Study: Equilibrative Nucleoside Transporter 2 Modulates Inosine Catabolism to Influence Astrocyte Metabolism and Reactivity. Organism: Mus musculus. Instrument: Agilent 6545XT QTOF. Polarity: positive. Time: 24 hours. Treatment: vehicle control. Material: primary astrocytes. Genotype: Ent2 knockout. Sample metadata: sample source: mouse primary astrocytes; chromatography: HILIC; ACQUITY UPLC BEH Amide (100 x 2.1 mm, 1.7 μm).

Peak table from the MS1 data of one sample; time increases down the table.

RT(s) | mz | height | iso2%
89 | 152.070 | 6.7e2 | -
89 | 252.157 | 4.9e2 | -
89 | 308.139 | 4.0e2 | -
89 | 85.028 | 3.6e2 | -
89 | 128.070 | 1.7e3 | -
89 | 109.064 | 6.1e2 | -
89 | 83.050 | 5.8e2 | -
89 | 371.264 | 5.7e2 | -
89 | 336.974 | 5.4e2 | -
89 | 209.989 | 4.1e2 | -
89 | 75.091 | 3.2e2 | -
89 | 279.079 | 3.1e2 | -
90 | 263.012 | 9.1e2 | -
90 | 306.976 | 4.9e2 | -
90 | 231.170 | 4.4e2 | -
90 | 546.998 | 3.8e2 | -
90 | 241.030 | 1.2e3 | -
90 | 85.910 | 4.3e2 | -
90 | 322.950 | 4.0e2 | -
90 | 316.942 | 3.1e2 | -
90 | 363.162 | 3.0e2 | -
91 | 467.245 | 8.6e2 | -
91 | 525.016 | 4.3e2 | -
91 | 503.035 | 4.1e2 | -
91 | 106.087 | 3.3e2 | -
91 | 562.972 | 3.6e2 | -
92 | 124.087 | 1.4e3 | -
92 | 129.023 | 6.3e2 | -
93 | 195.138 | 2.2e2 | -
94 | 302.195 | 1.2e3 | -
94 | 151.116 | 7.2e2 | -
94 | 213.032 | 1.2e3 | -
94 | 143.030 | 7.1e2 | -
95 | 159.007 | 3.8e2 | -
95 | 75.092 | 4.1e2 | -
95 | 149.023 | 3.9e2 | -
96 | 98.060 | 4.1e2 | -
97 | 149.082 | 4.8e2 | -
97 | 86.096 | 1.5e3 | -
97 | 198.148 | 3.5e2 | -
98 | 147.169 | 9.8e2 | -
99 | 94.065 | 3.7e2 | -
99 | 56.049 | 2.9e2 | -
99 | 176.118 | 4.3e2 | -
99 | 250.891 | 3.4e2 | -
100 | 168.065 | 7.7e2 | -
100 | 80.050 | 1.3e3 | -
100 | 167.106 | 7.3e2 | -
100 | 127.075 | 4.0e2 | -
100 | 127.086 | 3.7e2 | -
100 | 90.110 | 3.6e2 | -
101 | 144.085 | 1.3e3 | -
101 | 160.901 | 9.2e2 | -
101 | 110.058 | 5.1e2 | -
101 | 148.097 | 3.5e2 | -
101 | 96.045 | 2.7e2 | -
101 | 130.086 | 6.1e2 | -
101 | 169.133 | 2.9e2 | -
101 | 65.013 | 2.5e2 | -
102 | 200.094 | 1.5e3 | -
102 | 82.040 | 6.0e2 | -
102 | 107.086 | 3.8e2 | -
102 | 195.138 | 3.1e2 | -
102 | 199.191 | 2.9e2 | -
102 | 223.976 | 5.5e2 | -
102 | 157.086 | 3.2e2 | -
102 | 391.284 | 2.8e2 | -
104 | 200.037 | 5.5e2 | -
104 | 122.096 | 3.4e2 | -
104 | 105.954 | 4.8e2 | -
104 | 83.049 | 3.2e2 | -
104 | 142.122 | 2.9e2 | -
104 | 262.981 | 2.6e2 | -
105 | 144.011 | 4.4e2 | -
105 | 123.116 | 3.9e2 | -
105 | 251.981 | 3.1e2 | -
106 | 103.955 | 1.1e3 | -
106 | 153.091 | 3.9e2 | -
106 | 225.131 | 3.8e2 | -
106 | 74.096 | 3.8e2 | -
107 | 197.104 | 7.3e2 | -
107 | 239.212 | 6.4e2 | -
107 | 95.024 | 4.5e2 | -
107 | 79.054 | 3.6e2 | -
108 | 196.082 | 1.6e3 | -
108 | 248.063 | 5.0e2 | -
108 | 96.080 | 4.6e2 | -
108 | 466.221 | 4.0e2 | -
108 | 317.200 | 3.3e2 | -
109 | 103.051 | 1.4e3 | -
109 | 370.106 | 4.8e2 | -
109 | 117.110 | 3.8e2 | -
109 | 241.003 | 3.1e2 | -
109 | 211.134 | 3.0e2 | -
109 | 110.096 | 7.4e2 | -
109 | 169.086 | 5.0e2 | -
110 | 153.138 | 4.3e2 | -
110 | 113.115 | 4.3e2 | -
110 | 55.054 | 3.4e2 | -
110 | 86.071 | 8.0e2 | -
110 | 198.196 | 5.4e2 | -
110 | 119.086 | 3.4e2 | -
111 | 95.060 | 1.2e3 | -
111 | 339.140 | 8.3e2 | -
111 | 247.074 | 7.7e2 | -
111 | 64.005 | 4.2e2 | -
111 | 288.288 | 3.3e2 | -
111 | 94.029 | 3.2e2 | -
111 | 195.138 | 3.2e2 | -
111 | 112.076 | 3.0e2 | -
111 | 101.108 | 2.9e2 | -
111 | 290.123 | 4.0e2 | -
111 | 208.071 | 3.5e2 | -
111 | 196.143 | 2.6e2 | -
112 | 103.086 | 1.2e3 | -
112 | 118.122 | 9.9e2 | -
112 | 175.002 | 8.6e2 | -
112 | 80.948 | 6.8e2 | -
112 | 70.065 | 6.1e2 | -
112 | 111.055 | 5.5e2 | -
112 | 66.034 | 4.0e2 | -
112 | 148.097 | 2.6e2 | -
112 | 104.106 | 6.5e2 | -
112 | 129.102 | 6.4e2 | -
112 | 96.922 | 5.8e2 | -
112 | 255.206 | 5.7e2 | -
112 | 100.112 | 5.1e2 | -
112 | 304.211 | 3.0e2 | -
113 | 185.165 | 1.3e3 | -
113 | 128.072 | 9.2e2 | -
113 | 272.185 | 9.0e2 | -
113 | 112.895 | 7.6e2 | -
113 | 213.068 | 6.5e2 | -
113 | 372.076 | 5.6e2 | -
113 | 85.028 | 5.3e2 | -
113 | 240.101 | 4.8e2 | -
113 | 376.183 | 4.0e2 | -
113 | 83.085 | 4.0e2 | -
113 | 330.056 | 3.9e2 | -
113 | 427.377 | 3.8e2 | -
113 | 250.987 | 3.5e2 | -
113 | 239.015 | 1.7e3 | -
113 | 201.087 | 1.6e3 | -
113 | 85.050 | 1.4e3 | -
113 | 231.080 | 1.0e3 | -
113 | 99.055 | 9.6e2 | -
113 | 120.020 | 9.5e2 | -
113 | 91.054 | 7.7e2 | -
113 | 182.030 | 6.9e2 | -
113 | 181.999 | 6.5e2 | -
113 | 183.996 | 6.1e2 | -
113 | 343.005 | 4.3e2 | -
113 | 155.070 | 3.4e2 | -
114 | 119.073 | 1.3e3 | -
114 | 118.065 | 8.3e2 | -
114 | 149.024 | 8.2e2 | -
114 | 141.010 | 6.3e2 | -
114 | 448.050 | 6.3e2 | -
114 | 184.063 | 5.3e2 | -
114 | 225.035 | 4.8e2 | -
114 | 244.011 | 4.0e2 | -
114 | 183.021 | 3.5e2 | -
114 | 446.052 | 1.3e3 | -
114 | 444.055 | 9.9e2 | -
114 | 499.056 | 9.3e2 | -
114 | 713.064 | 9.0e2 | -
114 | 711.067 | 7.7e2 | -
114 | 715.061 | 7.1e2 | -
114 | 497.058 | 6.3e2 | -
114 | 442.058 | 4.9e2 | -
114 | 717.059 | 3.9e2 | -
114 | 709.069 | 3.3e2 | -
115 | 391.052 | 8.2e2 | -
115 | 501.052 | 5.6e2 | -
115 | 389.055 | 4.4e2 | -
115 | 393.050 | 9.1e2 | -
115 | 395.047 | 4.4e2 | -
115 | 73.034 | 3.2e2 | -
116 | 450.046 | 3.2e2 | -
116 | 553.057 | 3.3e2 | -
116 | 339.048 | 3.1e2 | -
117 | 1194.084 | 5.7e2 | -
117 | 1192.087 | 4.2e2 | -
117 | 554.055 | 3.5e2 | -
117 | 1190.090 | 2.5e2 | -
118 | 552.058 | 4.0e2 | -
118 | 1198.078 | 3.2e2 | -
122 | 143.063 | 9.7e2 | -
122 | 1196.082 | 5.3e2 | -
122 | 1190.090 | 3.0e2 | -
123 | 126.037 | 6.2e2 | -
124 | 141.067 | 1.3e3 | -
124 | 90.061 | 9.7e2 | -
124 | 52.087 | 1.6e3 | -
124 | 181.037 | 1.4e3 | -
124 | 124.041 | 8.8e2 | -
125 | 283.049 | 1.7e3 | -
125 | 196.067 | 9.0e2 | -
125 | 234.040 | 8.2e2 | -
125 | 73.034 | 4.7e2 | -
125 | 249.070 | 4.1e2 | -
125 | 71.037 | 9.9e2 | -
125 | 342.043 | 6.6e2 | -
126 | 230.046 | 1.5e3 | -
126 | 246.170 | 1.3e3 | -
126 | 95.024 | 6.6e2 | -
126 | 289.040 | 5.5e2 | -
126 | 154.041 | 3.5e2 | -
126 | 170.117 | 3.1e2 | -
126 | 183.996 | 1.4e3 | -
126 | 150.022 | 1.1e3 | -
126 | 94.040 | 7.0e2 | -
126 | 194.070 | 6.4e2 | -
126 | 81.913 | 2.8e2 | -
126 | 446.052 | 2.5e2 | -
127 | 83.911 | 1.3e3 | -
127 | 343.005 | 7.7e2 | -
127 | 142.122 | 6.6e2 | -
127 | 185.993 | 4.5e2 | -
127 | 285.101 | 3.7e2 | -
127 | 126.020 | 3.7e2 | -
127 | 118.122 | 3.6e2 | -
127 | 181.999 | 1.7e3 | -
127 | 93.044 | 1.2e3 | -
127 | 107.087 | 8.5e2 | -
127 | 290.002 | 7.5e2 | -
127 | 288.005 | 6.6e2 | -
127 | 236.999 | 4.7e2 | -
127 | 159.051 | 4.2e2 | -
127 | 341.006 | 4.0e2 | -
127 | 93.019 | 3.7e2 | -
127 | 57.043 | 3.2e2 | -
128 | 149.024 | 1.5e3 | -
128 | 119.035 | 1.1e3 | -
128 | 110.045 | 9.1e2 | -
128 | 197.973 | 6.7e2 | -
128 | 199.969 | 5.6e2 | -
128 | 291.998 | 5.0e2 | -
128 | 123.116 | 4.9e2 | -
128 | 346.999 | 3.4e2 | -
128 | 360.976 | 3.3e2 | -
128 | 109.064 | 6.8e2 | -
128 | 345.001 | 6.3e2 | -
128 | 78.984 | 6.1e2 | -
128 | 427.377 | 6.0e2 | -
128 | 244.153 | 5.4e2 | -
128 | 202.927 | 5.0e2 | -
128 | 235.001 | 4.5e2 | -
128 | 398.275 | 4.4e2 | -
128 | 179.106 | 3.7e2 | -
128 | 446.259 | 3.5e2 | -
129 | 127.074 | 1.1e3 | -
129 | 314.091 | 1.0e3 | -
129 | 186.953 | 5.8e2 | -
129 | 198.123 | 5.1e2 | -
129 | 125.096 | 4.4e2 | -
129 | 114.893 | 4.0e2 | -
129 | 347.960 | 3.1e2 | -
129 | 229.155 | 1.3e3 | -
129 | 112.895 | 8.8e2 | -
129 | 125.071 | 8.5e2 | -
129 | 80.948 | 7.9e2 | -
129 | 96.922 | 7.0e2 | -
129 | 188.951 | 5.1e2 | -
129 | 204.925 | 4.2e2 | -
129 | 313.095 | 3.8e2 | -
129 | 312.975 | 3.0e2 | -
129 | 57.070 | 2.9e2 | -
129 | 226.180 | 2.7e2 | -
130 | 81.070 | 8.6e2 | -
130 | 399.346 | 7.8e2 | -
130 | 153.091 | 6.2e2 | -
130 | 80.050 | 6.1e2 | -
130 | 130.086 | 4.2e2 | -
130 | 83.085 | 5.1e2 | -
130 | 108.045 | 3.7e2 | -
130 | 82.945 | 2.6e2 | -
131 | 615.401 | 1.3e3 | -
131 | 170.044 | 7.8e2 | -
131 | 402.233 | 5.0e2 | -
131 | 85.910 | 4.8e2 | -
131 | 155.108 | 4.3e2 | -
131 | 637.383 | 3.0e2 | -
131 | 73.011 | 1.4e3 | -
131 | 102.055 | 9.7e2 | -
131 | 141.091 | 4.5e2 | -
131 | 119.087 | 4.0e2 | -
131 | 139.032 | 3.2e2 | -
132 | 155.081 | 1.5e3 | -
132 | 85.028 | 1.5e3 | -
132 | 216.116 | 1.2e3 | -
132 | 86.990 | 1.1e3 | -
132 | 183.076 | 1.0e3 | -
132 | 90.037 | 6.7e2 | -
132 | 144.011 | 6.2e2 | -
132 | 98.006 | 4.1e2 | -
132 | 179.078 | 3.3e2 | -
132 | 227.025 | 3.3e2 | -
132 | 193.121 | 3.0e2 | -
132 | 250.987 | 3.0e2 | -
132 | 140.016 | 1.6e3 | -
132 | 223.068 | 1.4e3 | -
132 | 157.043 | 7.3e2 | -
132 | 243.040 | 5.8e2 | -
132 | 226.029 | 4.9e2 | -
132 | 358.206 | 4.6e2 | -
132 | 112.022 | 4.3e2 | -
133 | 98.060 | 1.7e3 | -
133 | 91.054 | 1.2e3 | -
133 | 190.014 | 9.1e2 | -
133 | 105.070 | 7.3e2 | -
133 | 171.059 | 5.6e2 | -
133 | 341.181 | 4.8e2 | -
133 | 57.034 | 4.6e2 | -
133 | 239.046 | 4.4e2 | -
133 | 121.064 | 6.4e2 | -
133 | 156.048 | 6.1e2 | -
133 | 239.186 | 5.8e2 | -
133 | 173.081 | 4.6e2 | -
133 | 111.055 | 4.5e2 | -
133 | 169.062 | 2.7e2 | -
134 | 187.089 | 1.7e3 | -
134 | 128.070 | 5.1e2 | -
134 | 425.362 | 3.9e2 | -
134 | 154.086 | 3.6e2 | -
134 | 74.060 | 3.2e2 | -
134 | 149.096 | 3.1e2 | -
134 | 123.081 | 1.7e3 | -
134 | 93.070 | 1.1e3 | -
134 | 210.050 | 7.5e2 | -
134 | 137.097 | 6.7e2 | -
134 | 89.042 | 4.5e2 | -
134 | 165.054 | 3.6e2 | -
134 | 96.045 | 3.1e2 | -
134 | 114.092 | 3.0e2 | -
135 | 247.074 | 1.2e3 | -
135 | 149.059 | 7.8e2 | -
135 | 297.154 | 6.5e2 | -
135 | 199.983 | 5.6e2 | -
135 | 109.051 | 5.0e2 | -
135 | 134.046 | 5.0e2 | -
135 | 122.096 | 4.4e2 | -
135 | 235.020 | 3.7e2 | -
135 | 447.343 | 2.3e2 | -
135 | 141.091 | 4.5e2 | -
135 | 337.141 | 3.4e2 | -
135 | 115.054 | 3.3e2 | -
136 | 144.081 | 9.6e2 | -
136 | 160.095 | 8.2e2 | -
136 | 156.077 | 6.2e2 | -
136 | 303.010 | 6.1e2 | -
136 | 372.007 | 5.1e2 | -
136 | 225.081 | 4.1e2 | -
136 | 59.049 | 3.9e2 | -
136 | 140.070 | 3.4e2 | -
136 | 168.065 | 1.7e3 | -
136 | 205.097 | 1.5e3 | -
136 | 227.096 | 7.4e2 | -
136 | 139.050 | 6.5e2 | -
136 | 196.053 | 5.9e2 | -
136 | 249.061 | 5.4e2 | -
136 | 199.108 | 4.9e2 | -
136 | 170.060 | 3.8e2 | -
136 | 94.065 | 3.6e2 | -
136 | 108.053 | 2.9e2 | -
136 | 108.044 | 2.6e2 | -
137 | 95.060 | 1.4e3 | -
137 | 253.075 | 1.3e3 | -
137 | 95.086 | 1.2e3 | -
137 | 240.043 | 1.0e3 | -
137 | 139.075 | 1.0e3 | -
137 | 111.080 | 8.6e2 | -
137 | 118.065 | 8.5e2 | -
137 | 96.080 | 8.5e2 | -
137 | 392.195 | 7.8e2 | -
137 | 121.101 | 7.6e2 | -
137 | 202.179 | 6.7e2 | -
137 | 303.144 | 5.8e2 | -
137 | 124.086 | 5.3e2 | -
137 | 85.065 | 5.2e2 | -
137 | 143.073 | 5.1e2 | -
137 | 158.084 | 4.5e2 | -
137 | 140.125 | 3.5e2 | -
137 | 88.039 | 3.1e2 | -
137 | 130.065 | 9.9e2 | -
137 | 117.058 | 5.8e2 | -
137 | 142.065 | 5.5e2 | -
137 | 131.070 | 4.6e2 | -
137 | 195.138 | 4.1e2 | -
137 | 136.033 | 4.1e2 | -
137 | 359.127 | 3.9e2 | -
137 | 140.056 | 3.0e2 | -
138 | 99.044 | 1.1e3 | -
138 | 223.977 | 1.0e3 | -
138 | 358.136 | 5.4e2 | -
138 | 99.099 | 4.9e2 | -
138 | 210.196 | 3.2e2 | -
138 | 167.068 | 5.4e2 | -
138 | 251.982 | 4.5e2 | -
138 | 225.206 | 3.4e2 | -
